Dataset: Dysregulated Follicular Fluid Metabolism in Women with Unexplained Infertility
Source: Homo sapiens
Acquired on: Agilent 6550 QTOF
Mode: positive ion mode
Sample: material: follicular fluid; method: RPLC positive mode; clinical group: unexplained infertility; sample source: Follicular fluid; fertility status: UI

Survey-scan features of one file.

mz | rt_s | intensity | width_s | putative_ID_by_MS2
167.069 | 320 | 3.0e4 | 35 |
184.168 | 320 | 2.9e4 | 14 |
108.081 | 320 | 2.0e4 | 43 |
310.200 | 323 | 4.3e5 | 17 |
134.063 | 323 | 4.2e5 | 13 |
111.044 | 323 | 1.1e5 | 447 |
558.376 | 323 | 9.9e4 | 13 |
231.169 | 323 | 8.5e4 | 13 |
333.186 | 323 | 3.5e4 | 17 |
172.205 | 323 | 2.9e4 | 17 |
432.237 | 326 | 8.8e5 | 30 | C24H34NO6+
387.179 | 326 | 4.9e5 | 27 |
105.069 | 326 | 1.5e5 | 30 |
409.160 | 326 | 5.7e4 | 27 |
404.204 | 326 | 5.7e4 | 27 | C22H30NO6+
418.220 | 326 | 4.6e4 | 30 |
167.106 | 326 | 3.0e4 | 28 |
251.126 | 326 | 2.5e4 | 27 |
223.168 | 326 | 2.4e4 | 17 |
312.214 | 330 | 3.9e4 | 34 |
175.111 | 330 | 1.9e4 | 45 |
238.099 | 333 | 6.1e5 | 13 | C13H16ClNO [M+H]+
572.392 | 333 | 4.0e5 | 17 |
340.258 | 333 | 3.2e5 | 13 | C18H34N3O3+
485.356 | 333 | 1.9e5 | 17 | C26H49N2O6+
125.015 | 333 | 1.5e5 | 13 |
243.182 | 333 | 8.6e4 | 17 |
521.332 | 333 | 7.9e4 | 17 |
362.240 | 333 | 5.9e4 | 13 |
525.471 | 333 | 5.3e4 | 13 |
207.056 | 333 | 4.9e4 | 13 | C12H12ClO+
220.087 | 333 | 4.3e4 | 13 |
264.194 | 333 | 3.4e4 | 17 |
624.268 | 333 | 2.6e4 | 13 |
322.247 | 333 | 2.5e4 | 13 |
385.315 | 333 | 2.4e4 | 13 |
128.061 | 333 | 1.9e4 | 26 |
186.220 | 337 | 9.5e4 | 20 |
193.121 | 337 | 5.9e4 | 23 |
246.241 | 337 | 5.2e4 | 17 | C14H32NO2+
